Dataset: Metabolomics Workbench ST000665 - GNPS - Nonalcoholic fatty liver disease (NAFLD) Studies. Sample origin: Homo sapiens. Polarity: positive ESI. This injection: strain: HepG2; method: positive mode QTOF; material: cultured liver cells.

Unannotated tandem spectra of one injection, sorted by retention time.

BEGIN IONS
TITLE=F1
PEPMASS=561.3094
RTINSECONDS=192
217.0176 100
561.3104 22
367.2779 11
501.2709 3
501.2892 2
END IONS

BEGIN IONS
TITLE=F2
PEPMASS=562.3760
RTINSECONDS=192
562.3779 100
217.0176 51
218.0229 14
122.0720 9
149.0832 7
502.2683 7
545.3613 7
235.1011 6
263.0983 4
502.1731 4
368.2979 3
367.2826 3
544.3391 3
545.3373 3
149.0952 3
499.3528 3
517.3477 2
218.0739 2
END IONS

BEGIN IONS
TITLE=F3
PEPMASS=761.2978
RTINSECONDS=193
761.2988 100
427.0099 61
567.2684 21
445.0220 15
184.0726 15
324.9077 14
701.5383 7
701.5755 6
405.2946 5
379.2811 5
405.3170 5
379.2589 3
357.2530 3
417.1708 3
743.5088 2
232.9823 2
451.7609 2
703.4384 2
END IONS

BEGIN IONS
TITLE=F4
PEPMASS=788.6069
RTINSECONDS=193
788.6113 100
770.5152 55
184.0729 40
668.5200 23
629.4764 23
611.4689 18
752.4977 18
647.4866 16
444.2697 12
771.5807 10
443.2680 8
608.4935 7
313.2722 6
728.5423 6
770.4608 4
489.3493 4
310.2086 4
667.5211 4
END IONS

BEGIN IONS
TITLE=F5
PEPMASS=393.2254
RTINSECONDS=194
217.0193 100
376.2574 90
149.0229 51
352.3078 30
306.9250 19
352.3334 14
195.0407 13
279.1505 9
335.3016 8
113.0567 7
268.2714 7
71.0846 6
169.0426 5
150.0263 5
114.0638 4
113.0673 4
100.1113 4
167.0274 4
END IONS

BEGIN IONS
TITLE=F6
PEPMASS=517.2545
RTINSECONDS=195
517.2512 100
232.9809 26
250.9921 14
387.3034 11
148.8851 8
338.2018 4
146.8706 4
342.2615 3
256.2566 2
233.0018 2
195.0366 1
310.2699 1
END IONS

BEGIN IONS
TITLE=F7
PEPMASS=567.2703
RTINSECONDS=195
567.2681 100
373.2472 33
471.2523 24
509.2868 19
507.2669 16
232.9827 14
509.3077 10
437.3037 9
367.2683 9
437.3318 7
429.3268 7
195.0288 6
507.2490 4
285.1280 2
217.0199 1
END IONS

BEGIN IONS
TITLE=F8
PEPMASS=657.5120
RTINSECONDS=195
373.2432 100
657.5163 34
367.2917 12
516.3847 9
373.2943 7
537.2118 2
END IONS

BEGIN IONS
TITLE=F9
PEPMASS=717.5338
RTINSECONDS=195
717.5310 100
373.2400 83
657.5062 23
367.2814 7
433.0213 7
184.0695 5
391.2502 5
238.9996 5
373.0192 5
545.2462 2
397.2150 2
374.0421 2
END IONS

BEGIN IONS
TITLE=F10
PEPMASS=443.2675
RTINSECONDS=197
323.2270 100
309.2108 29
443.2669 25
383.2485 22
341.2379 20
327.2224 5
324.2305 4
END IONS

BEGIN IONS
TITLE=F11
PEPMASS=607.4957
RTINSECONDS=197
323.2263 100
607.4948 76
341.2372 22
549.3674 5
547.3323 3
413.2744 2
367.2929 2
217.0212 2
487.2300 2
END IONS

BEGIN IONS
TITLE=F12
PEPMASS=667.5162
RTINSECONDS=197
667.5175 100
323.2266 42
607.4948 36
309.2108 16
341.2386 10
383.2534 4
327.2249 3
625.5204 2
383.2322 1
383.2768 1
END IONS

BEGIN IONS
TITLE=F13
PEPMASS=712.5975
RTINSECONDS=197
368.2849 100
367.2821 98
427.0118 7
652.5416 3
428.0127 3
END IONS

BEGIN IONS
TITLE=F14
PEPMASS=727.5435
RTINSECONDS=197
667.5194 100
443.2675 18
607.4968 17
323.2258 17
309.2091 13
383.2458 9
727.5427 6
341.2361 4
327.2214 3
668.5295 2
END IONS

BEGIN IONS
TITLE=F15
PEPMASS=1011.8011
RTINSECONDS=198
667.5190 100
1011.8042 84
951.7878 10
727.5370 10
309.2121 4
653.4940 2
383.2498 2
END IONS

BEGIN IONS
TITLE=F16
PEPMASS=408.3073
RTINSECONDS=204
250.1762 100
221.1748 86
349.2433 45
266.1732 26
362.3042 21
81.0204 15
220.1672 11
149.0248 10
206.1518 9
367.2168 8
178.1208 7
236.1606 7
249.1711 7
367.2464 7
164.1041 7
192.1353 6
136.0433 6
391.2794 6
END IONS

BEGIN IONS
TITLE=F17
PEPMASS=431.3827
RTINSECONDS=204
237.0825 100
195.0366 82
116.9696 29
431.3771 28
371.2332 19
349.2415 12
244.1918 10
134.9836 8
228.1982 7
312.3019 6
369.2192 3
414.2824 3
414.3054 3
227.1730 3
133.0974 3
181.1577 2
END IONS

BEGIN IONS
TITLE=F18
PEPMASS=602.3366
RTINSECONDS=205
602.3355 100
543.2695 67
217.0194 61
195.0354 56
408.3054 54
221.1789 31
250.1789 28
266.1744 19
362.3044 18
544.2692 12
236.1622 9
249.1670 8
232.9843 7
116.9688 7
220.1661 7
561.2946 5
544.2975 5
94.0268 5
END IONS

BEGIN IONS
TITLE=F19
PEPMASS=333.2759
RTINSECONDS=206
333.2735 100
150.0668 5
116.9714 4
230.9701 3
275.0137 2
217.0212 2
171.1200 2
149.0183 2
END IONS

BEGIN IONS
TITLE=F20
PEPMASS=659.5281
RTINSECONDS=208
349.2419 100
659.5280 76
367.2516 16
END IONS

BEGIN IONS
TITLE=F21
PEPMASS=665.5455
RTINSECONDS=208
355.2587 100
665.5399 16
END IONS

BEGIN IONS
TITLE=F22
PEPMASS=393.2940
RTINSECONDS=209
376.2577 100
149.0229 90
333.2680 69
150.0278 40
151.0318 31
59.0619 25
195.0330 22
293.1823 21
351.3174 19
302.1898 16
375.2390 16
217.0130 15
217.0225 15
333.2563 13
334.3009 11
303.9142 11
272.9452 10
334.2703 9
END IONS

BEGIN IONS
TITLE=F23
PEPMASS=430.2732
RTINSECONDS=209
430.2742 100
311.2927 11
100.1073 3
310.0914 3
195.0370 2
59.0604 1
END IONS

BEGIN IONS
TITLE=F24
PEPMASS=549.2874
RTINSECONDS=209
238.9981 100
355.2588 44
489.2620 21
217.0186 18
489.2460 10
355.2828 9
195.0334 8
217.0335 6
324.9216 6
195.0442 5
431.2397 5
355.3864 3
END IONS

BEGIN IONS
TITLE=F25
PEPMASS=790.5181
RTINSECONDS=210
772.5115 100
184.0734 93
772.5479 81
631.4790 34
613.4680 34
649.4684 31
313.2805 22
649.5136 20
754.5026 19
736.5088 18
772.4601 17
754.5228 15
631.4991 14
595.4630 13
730.4495 12
588.3672 10
441.9866 8
195.0320 7
END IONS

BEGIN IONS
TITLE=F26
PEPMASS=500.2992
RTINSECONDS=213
217.0166 100
500.2935 15
339.2935 11
465.3657 11
100.1130 10
374.9692 7
465.2910 5
227.1326 5
465.3362 4
447.3860 4
195.0401 4
440.3241 4
382.2628 3
59.0635 3
399.2557 2
385.2660 2
END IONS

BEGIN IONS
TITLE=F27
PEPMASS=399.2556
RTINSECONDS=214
399.2584 100
338.9699 12
199.0750 7
256.9709 6
299.1637 5
296.2957 4
381.3061 3
381.3277 3
338.9841 2
57.0722 2
217.0134 2
339.2440 2
312.3211 2
310.3140 2
59.0639 2
370.7650 2
167.0441 1
145.0991 1
END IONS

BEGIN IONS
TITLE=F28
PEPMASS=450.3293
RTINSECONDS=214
195.0364 100
256.2996 35
116.9675 17
450.3293 14
349.2411 7
134.9788 3
152.9894 2
59.0649 2
END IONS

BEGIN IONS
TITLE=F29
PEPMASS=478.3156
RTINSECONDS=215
195.0360 100
478.3174 36
100.1122 20
116.9689 14
88.0782 9
284.2355 2
END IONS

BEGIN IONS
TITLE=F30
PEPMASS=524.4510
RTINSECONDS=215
524.4532 100
507.4287 44
184.0732 35
506.3682 15
489.3726 13
507.3723 13
256.2998 12
313.3113 11
339.2911 9
313.2754 6
225.1121 5
195.0394 5
133.0842 5
177.1124 4
251.1297 4
405.2813 3
403.2750 3
507.3999 3
END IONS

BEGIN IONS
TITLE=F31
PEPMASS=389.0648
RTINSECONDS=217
195.0366 100
116.9681 31
371.0552 20
389.0649 7
134.9781 5
149.0235 4
END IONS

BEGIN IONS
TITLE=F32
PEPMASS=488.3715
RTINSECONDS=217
488.3745 100
195.0359 85
100.1130 78
313.2756 44
453.3557 24
471.2708 20
83.0886 20
341.3109 8
277.9659 8
55.0582 5
315.9969 4
END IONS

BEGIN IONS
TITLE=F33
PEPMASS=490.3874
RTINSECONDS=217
490.3913 100
100.1126 51
195.0369 15
394.0124 7
332.3025 7
116.9712 6
413.3057 6
167.0449 4
251.0634 3
83.0982 2
238.0873 1
55.0556 1
END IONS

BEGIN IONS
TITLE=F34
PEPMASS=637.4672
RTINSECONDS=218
637.4653 100
628.9542 22
195.0371 17
256.2989 12
577.2424 9
577.1635 7
517.2673 6
89.0596 5
100.1100 4
577.1907 4
518.2206 4
517.3599 4
513.2686 4
487.4247 4
443.2513 3
97.1136 3
133.0852 3
577.2160 3
END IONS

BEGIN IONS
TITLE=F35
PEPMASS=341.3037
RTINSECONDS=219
341.2992 100
323.3282 27
152.0633 25
285.2767 24
312.3178 20
229.0459 13
296.2941 11
267.2726 10
59.0627 10
312.3107 9
101.1151 9
296.1098 9
281.0355 8
171.0576 8
165.0697 8
247.0649 8
171.0506 7
185.0949 7
END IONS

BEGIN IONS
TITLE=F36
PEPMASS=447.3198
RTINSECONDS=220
195.0352 100
253.0902 58
59.0622 38
447.3174 25
371.0561 20
116.9685 16
389.0537 15
387.2622 9
184.0767 4
429.3654 3
152.9853 3
387.0284 3
386.9951 3
134.9772 3
371.0828 3
326.9930 2
END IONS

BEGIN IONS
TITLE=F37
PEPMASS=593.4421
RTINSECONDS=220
593.4423 100
584.9281 26
533.2430 18
133.0863 7
89.0606 6
177.1116 5
399.2466 5
195.0348 5
341.3395 3
221.1385 3
217.0168 2
309.1959 2
265.1679 2
284.2958 2
371.2361 2
256.2933 2
399.3233 2
551.2567 2
END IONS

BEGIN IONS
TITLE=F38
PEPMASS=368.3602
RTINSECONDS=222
59.0623 100
309.2789 47
149.0222 15
81.0714 10
307.9857 10
160.1165 9
145.0992 9
195.0333 9
220.2117 9
255.2073 8
242.2011 7
109.1059 7
146.1028 6
161.1285 6
333.2086 6
333.2782 6
310.3055 6
92.0540 5
END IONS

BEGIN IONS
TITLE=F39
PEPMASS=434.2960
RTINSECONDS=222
375.2576 100
434.2924 30
195.0373 26
417.3362 17
381.3124 16
389.2794 13
417.3661 12
376.2562 11
314.9893 10
100.1139 10
399.3281 10
149.0271 9
417.2386 6
417.3502 5
279.1920 4
147.1205 4
116.9659 3
399.2826 3
END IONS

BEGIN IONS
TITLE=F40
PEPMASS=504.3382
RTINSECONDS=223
195.0357 100
504.3379 13
116.9690 12
134.9786 2
END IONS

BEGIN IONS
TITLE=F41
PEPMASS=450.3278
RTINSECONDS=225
195.0358 100
256.3000 34
450.3322 18
116.9679 15
347.3165 6
390.2333 5
134.9803 3
END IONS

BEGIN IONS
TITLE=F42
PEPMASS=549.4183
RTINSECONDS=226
549.4172 100
540.9071 37
133.0859 11
195.0361 9
89.0600 7
177.1191 7
309.1845 5
221.1412 4
355.3861 4
385.3633 4
355.3690 4
375.2578 3
337.3678 3
414.7683 3
426.9984 2
406.2528 2
155.0996 2
353.2276 2
END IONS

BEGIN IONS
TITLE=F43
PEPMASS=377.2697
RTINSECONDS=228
342.3090 100
256.9663 81
149.0230 59
360.3188 49
167.0327 20
268.2708 18
274.9753 14
279.1617 11
71.0868 6
214.9474 6
195.0367 6
286.2838 4
57.0724 4
377.2661 4
95.0871 4
81.0687 4
267.2704 3
317.0225 3
END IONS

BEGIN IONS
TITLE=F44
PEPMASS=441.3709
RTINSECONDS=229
441.3758 100
321.2147 46
383.3111 33
423.3447 17
339.2227 15
423.3576 12
381.2967 6
359.2818 5
59.0637 4
295.1718 3
381.2573 3
207.1650 3
201.1718 3
381.1864 2
381.2361 2
245.1919 2
229.1942 2
383.3420 2
END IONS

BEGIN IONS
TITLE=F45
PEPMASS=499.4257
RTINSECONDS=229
499.4261 100
59.0627 46
372.9838 7
195.0417 4
100.1107 3
365.2142 2
195.0334 1
END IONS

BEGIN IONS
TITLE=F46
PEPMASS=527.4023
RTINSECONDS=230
518.8901 100
527.4028 89
177.1153 23
133.0822 16
327.2072 15
195.0433 13
382.3046 12
89.0597 12
328.3021 12
328.2056 12
100.1107 9
59.0662 7
245.0865 5
256.2996 3
221.1352 3
END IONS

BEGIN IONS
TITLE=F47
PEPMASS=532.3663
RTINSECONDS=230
532.3624 100
195.0372 16
59.0645 11
515.4381 8
100.1079 6
338.3777 5
122.0736 1
END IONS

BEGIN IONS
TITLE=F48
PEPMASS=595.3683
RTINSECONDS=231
195.0360 100
401.1943 17
595.3685 14
116.9678 6
END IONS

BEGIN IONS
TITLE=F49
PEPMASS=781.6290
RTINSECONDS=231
381.2981 100
781.6312 20
763.4950 6
640.4971 6
721.5327 4
622.4950 3
184.0709 3
587.3880 3
321.2094 2
598.4832 2
END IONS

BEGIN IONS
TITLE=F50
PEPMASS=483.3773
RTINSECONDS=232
423.3212 100
349.2416 78
423.2779 43
363.2585 30
474.8666 27
133.0843 23
474.8808 17
348.7266 16
284.1824 15
367.2460 11
466.3959 10
89.0622 9
441.3400 8
243.1584 8
177.1143 7
333.2547 7
384.3271 6
340.2097 5
END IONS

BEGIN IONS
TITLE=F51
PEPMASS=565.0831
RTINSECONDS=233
371.0545 100
195.0357 29
329.0076 12
565.0905 7
310.9972 4
268.9479 4
116.9683 3
505.2831 2
295.0045 2
353.0456 2
END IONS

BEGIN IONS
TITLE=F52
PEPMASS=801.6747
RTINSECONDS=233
401.3438 100
783.5409 33
660.4982 26
184.0734 23
642.4755 18
660.4753 17
783.4954 15
765.5204 15
801.6715 11
783.5782 7
784.4171 5
758.4638 5
195.0309 5
616.4931 5
401.1864 5
185.0741 4
783.4213 4
184.0869 4
END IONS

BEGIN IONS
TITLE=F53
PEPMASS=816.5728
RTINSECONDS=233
798.5472 100
184.0730 58
657.5074 27
639.4969 16
780.5206 15
675.5049 13
675.5358 6
780.4811 5
780.5554 5
737.4731 4
339.2855 4
341.3029 4
END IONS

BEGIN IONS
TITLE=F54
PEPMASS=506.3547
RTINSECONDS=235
195.0352 100
506.3601 32
116.9679 18
312.3264 17
237.0823 12
446.2575 6
312.3635 5
169.0985 3
100.1162 3
END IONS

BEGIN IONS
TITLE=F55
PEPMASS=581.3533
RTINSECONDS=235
581.3532 100
59.0624 87
270.3137 27
193.0200 22
312.3278 20
521.2469 19
539.2425 16
494.3623 16
195.0405 13
416.9610 12
387.1028 11
521.2969 10
371.0384 8
271.3194 7
195.0286 3
116.9689 3
371.0498 3
312.3501 2
END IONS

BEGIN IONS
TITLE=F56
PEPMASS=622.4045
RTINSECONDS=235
622.4035 100
184.0740 76
100.1136 55
527.2161 44
195.0343 13
369.3548 10
560.2197 9
525.2308 8
83.0863 7
562.2442 6
256.2925 4
562.0718 4
86.1007 4
520.3033 4
59.0619 2
527.1749 2
517.3409 2
408.3073 2
END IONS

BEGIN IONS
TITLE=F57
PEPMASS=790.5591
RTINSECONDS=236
790.5519 100
772.5414 14
184.0722 14
613.4807 5
631.4959 4
754.4930 3
436.2844 1
711.4459 1
676.4363 1
676.4616 1
649.4937 1
313.2707 1
649.5175 1
339.2916 1
464.3089 1
605.5585 1
337.2702 1
451.3367 1
END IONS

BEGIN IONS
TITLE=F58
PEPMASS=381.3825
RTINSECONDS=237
381.3844 100
321.2124 82
363.3049 59
172.9422 25
320.9940 24
260.9549 22
239.0054 19
195.0340 17
303.9768 16
336.3401 16
301.2859 13
219.2202 11
363.9937 11
216.9785 8
177.1284 8
339.2176 7
59.0631 7
END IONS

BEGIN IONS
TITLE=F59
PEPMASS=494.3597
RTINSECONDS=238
494.3586 100
322.3495 30
340.3580 15
476.3521 11
420.3251 3
434.2947 3
492.7701 2
451.3265 2
492.8144 1
155.0082 1
374.2772 1
84.0808 1
142.0254 1
195.0348 1
END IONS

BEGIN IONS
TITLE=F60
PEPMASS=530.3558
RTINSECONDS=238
195.0367 100
116.9697 12
134.9777 6
495.3806 3
END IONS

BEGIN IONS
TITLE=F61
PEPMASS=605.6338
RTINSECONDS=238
270.3157 100
195.0346 4
217.0201 4
END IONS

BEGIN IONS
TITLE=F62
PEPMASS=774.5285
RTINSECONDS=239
756.5341 100
615.5025 80
184.0752 31
633.5105 17
633.4879 11
642.4172 10
597.4859 8
591.4507 7
589.4839 6
277.2146 6
165.1233 4
580.3958 4
738.5045 3
124.9974 3
END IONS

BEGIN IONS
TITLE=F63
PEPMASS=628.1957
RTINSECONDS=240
371.1007 100
355.0696 84
628.1926 51
445.1192 26
223.0629 22
281.0503 19
266.9996 15
341.0171 15
429.0889 13
297.0828 7
593.1549 5
207.0326 4
611.1641 4
241.0759 3
285.0077 2
359.0298 2
73.0481 2
END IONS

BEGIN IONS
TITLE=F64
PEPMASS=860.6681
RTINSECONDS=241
860.6611 100
842.5846 16
184.0729 7
843.6394 7
675.5161 2
133.0851 1
657.5037 1
341.3437 1
824.5314 1
341.3056 1
843.6806 1
508.2978 1
177.1120 1
824.5922 1
675.5363 1
842.6470 1
221.1415 1
824.5618 1
END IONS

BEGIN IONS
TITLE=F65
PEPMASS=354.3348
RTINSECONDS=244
336.3271 100
337.3296 38
103.0770 27
175.1314 18
95.0873 10
232.9792 10
320.2968 7
59.0523 7
227.1824 6
107.0793 5
302.3004 5
233.9939 5
55.0577 5
100.1155 5
222.9046 5
163.1452 4
325.3218 4
319.3041 4
END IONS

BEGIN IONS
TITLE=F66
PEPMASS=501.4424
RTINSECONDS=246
111.0914 100
501.4470 72
59.0629 32
413.2691 20
375.9700 12
484.2757 9
111.0648 4
441.3117 4
END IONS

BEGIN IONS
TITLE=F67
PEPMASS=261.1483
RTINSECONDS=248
98.9748 100
158.9965 41
99.9807 37
149.0235 35
139.9999 27
116.9903 26
159.0351 24
201.0607 19
160.0360 17
243.1191 17
159.9985 14
201.0717 12
82.9978 10
141.0087 10
141.0382 10
88.0781 8
159.0102 7
140.9989 6
END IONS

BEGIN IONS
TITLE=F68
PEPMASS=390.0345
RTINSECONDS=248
196.0388 100
195.0365 99
372.0566 73
373.3284 38
116.9685 29
373.3033 19
196.1412 17
329.8604 15
149.0218 12
134.9774 9
117.9702 7
355.3299 4
83.0865 4
END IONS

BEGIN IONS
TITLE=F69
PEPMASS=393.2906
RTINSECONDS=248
149.0238 100
150.0271 93
151.0285 60
393.2923 28
168.0375 12
167.0345 11
169.0388 9
281.1653 8
280.1631 6
71.0871 5
57.0718 3
113.1337 3
121.0288 3
114.1363 2
END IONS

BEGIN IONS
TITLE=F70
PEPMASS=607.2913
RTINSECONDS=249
413.2656 100
217.0179 46
607.2949 34
301.1398 6
END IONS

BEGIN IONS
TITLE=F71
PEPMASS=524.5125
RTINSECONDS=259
425.4095 100
524.5170 34
226.2167 23
243.2437 14
184.0724 9
225.2329 9
100.1116 8
506.3661 8
198.1855 6
330.3359 5
507.4340 4
254.2462 4
253.2639 3
431.0949 3
507.2968 3
197.1988 3
424.0595 2
END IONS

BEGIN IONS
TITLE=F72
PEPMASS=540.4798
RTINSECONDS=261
327.2003 100
523.4072 77
505.3839 43
341.3034 41
100.1128 25
195.0330 25
133.0872 23
372.9782 18
377.2712 18
223.0654 18
239.1248 17
283.1768 10
225.0537 9
116.9672 8
165.1003 8
177.1143 7
89.0580 7
399.3636 7
END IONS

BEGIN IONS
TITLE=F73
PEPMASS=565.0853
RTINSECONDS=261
371.0556 100
195.0362 28
329.0062 12
565.0814 6
310.9963 5
268.9474 4
353.0417 3
116.9676 2
END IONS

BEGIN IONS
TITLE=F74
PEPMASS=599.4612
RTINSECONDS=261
599.4548 100
195.0358 86
59.0638 22
590.8675 19
89.0591 10
177.1139 10
581.5357 9
582.4107 8
539.2257 8
116.9635 7
539.2508 7
503.3429 6
133.0859 6
217.0190 5
557.2256 5
539.2952 5
539.3181 5
451.2307 4
END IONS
